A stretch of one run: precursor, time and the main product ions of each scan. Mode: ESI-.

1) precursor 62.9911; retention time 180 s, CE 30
strong (>30%): 62.984
medium (5-30%): 62.991

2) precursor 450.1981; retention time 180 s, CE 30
strong (>30%): 61.987
medium (5-30%): 63.991

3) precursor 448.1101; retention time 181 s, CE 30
strong (>30%): 61.987

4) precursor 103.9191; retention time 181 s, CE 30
strong (>30%): 103.919
weak (<5%): 98.119

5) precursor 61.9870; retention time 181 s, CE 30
strong (>30%): 61.987

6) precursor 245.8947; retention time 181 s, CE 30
strong (>30%): 61.987 199.901 245.895
weak (<5%): 153.908

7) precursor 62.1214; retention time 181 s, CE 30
strong (>30%): 61.987

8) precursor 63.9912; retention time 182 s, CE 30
strong (>30%): 63.991

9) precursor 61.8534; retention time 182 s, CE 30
strong (>30%): 61.987

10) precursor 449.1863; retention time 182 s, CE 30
strong (>30%): 61.987

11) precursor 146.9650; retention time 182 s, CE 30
strong (>30%): 61.987

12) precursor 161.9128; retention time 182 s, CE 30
strong (>30%): 115.920 161.913
weak (<5%): 61.987

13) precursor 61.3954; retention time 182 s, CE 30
strong (>30%): 61.396 61.852
medium (5-30%): 61.421 61.580 61.589

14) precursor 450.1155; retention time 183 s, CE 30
strong (>30%): 61.987
medium (5-30%): 63.991
weak (<5%): 146.965

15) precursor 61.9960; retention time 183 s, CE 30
strong (>30%): 61.987

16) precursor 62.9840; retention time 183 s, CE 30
strong (>30%): 62.984
medium (5-30%): 62.991

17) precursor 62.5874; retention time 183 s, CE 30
strong (>30%): 61.987
weak (<5%): 62.984 62.991

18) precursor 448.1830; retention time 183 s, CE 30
strong (>30%): 61.987

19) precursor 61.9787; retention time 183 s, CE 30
strong (>30%): 61.987

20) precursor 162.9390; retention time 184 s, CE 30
strong (>30%): 61.987
medium (5-30%): 116.920

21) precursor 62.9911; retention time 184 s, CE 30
strong (>30%): 62.984 62.991

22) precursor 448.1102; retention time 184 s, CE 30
strong (>30%): 61.987

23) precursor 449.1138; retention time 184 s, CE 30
strong (>30%): 61.987

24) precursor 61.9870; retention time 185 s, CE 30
strong (>30%): 61.987

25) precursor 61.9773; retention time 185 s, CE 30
strong (>30%): 61.987

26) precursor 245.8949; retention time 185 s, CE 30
strong (>30%): 61.987 199.901 245.895

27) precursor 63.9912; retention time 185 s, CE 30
strong (>30%): 63.991

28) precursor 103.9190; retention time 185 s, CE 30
strong (>30%): 103.919
weak (<5%): 87.924

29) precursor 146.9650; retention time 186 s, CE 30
strong (>30%): 61.987

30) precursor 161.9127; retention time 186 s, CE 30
strong (>30%): 115.920
medium (5-30%): 161.913
weak (<5%): 61.987

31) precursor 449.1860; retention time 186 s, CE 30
strong (>30%): 61.987

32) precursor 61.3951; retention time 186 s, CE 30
strong (>30%): 61.394 61.854
medium (5-30%): 61.420 61.578 61.590

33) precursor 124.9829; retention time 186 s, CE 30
strong (>30%): 61.987

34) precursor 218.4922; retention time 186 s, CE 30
strong (>30%): 54.126 85.671 126.187

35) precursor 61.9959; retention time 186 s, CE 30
strong (>30%): 61.987

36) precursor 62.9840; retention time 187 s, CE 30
strong (>30%): 62.984 62.991

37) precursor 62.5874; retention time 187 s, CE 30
strong (>30%): 61.987
weak (<5%): 62.984 62.991

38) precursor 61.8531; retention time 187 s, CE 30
strong (>30%): 61.987

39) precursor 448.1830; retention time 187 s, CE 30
strong (>30%): 61.987

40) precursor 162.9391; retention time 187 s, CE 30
strong (>30%): 61.987
medium (5-30%): 116.920

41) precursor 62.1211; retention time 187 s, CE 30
strong (>30%): 61.987

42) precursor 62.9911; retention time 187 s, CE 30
strong (>30%): 62.984
medium (5-30%): 62.991

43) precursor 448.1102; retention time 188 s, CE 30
strong (>30%): 61.987

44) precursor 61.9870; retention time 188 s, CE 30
strong (>30%): 61.987

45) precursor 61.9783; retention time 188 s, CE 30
strong (>30%): 61.987

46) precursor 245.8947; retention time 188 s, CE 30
strong (>30%): 61.987 199.901 245.895

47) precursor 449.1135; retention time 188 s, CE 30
strong (>30%): 61.987

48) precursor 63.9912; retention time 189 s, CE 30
strong (>30%): 63.991

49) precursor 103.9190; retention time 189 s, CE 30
strong (>30%): 103.919

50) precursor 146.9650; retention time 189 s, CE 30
strong (>30%): 61.987

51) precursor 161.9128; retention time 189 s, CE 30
strong (>30%): 115.920 161.913
weak (<5%): 61.987

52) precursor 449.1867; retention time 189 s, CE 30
strong (>30%): 61.987

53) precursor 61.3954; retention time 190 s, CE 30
strong (>30%): 61.395 61.852
medium (5-30%): 61.578

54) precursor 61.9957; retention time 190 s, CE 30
strong (>30%): 61.987

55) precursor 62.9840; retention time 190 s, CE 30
strong (>30%): 62.984
medium (5-30%): 62.991

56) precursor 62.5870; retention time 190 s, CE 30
strong (>30%): 61.987
weak (<5%): 62.984 62.991

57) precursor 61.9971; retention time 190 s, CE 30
strong (>30%): 61.987

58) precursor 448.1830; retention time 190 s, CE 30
strong (>30%): 61.987

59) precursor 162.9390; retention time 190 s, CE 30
strong (>30%): 61.987
medium (5-30%): 116.920

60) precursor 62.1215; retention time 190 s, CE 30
strong (>30%): 61.987

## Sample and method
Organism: Arabidopsis thaliana
Acquired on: Thermo Q Exactive HF hybrid Orbitrap
Material: plant tissue
Method: HILIC amide, negative mode
Project: Arabidopsis Nit1 knockout metabolomics
Accession: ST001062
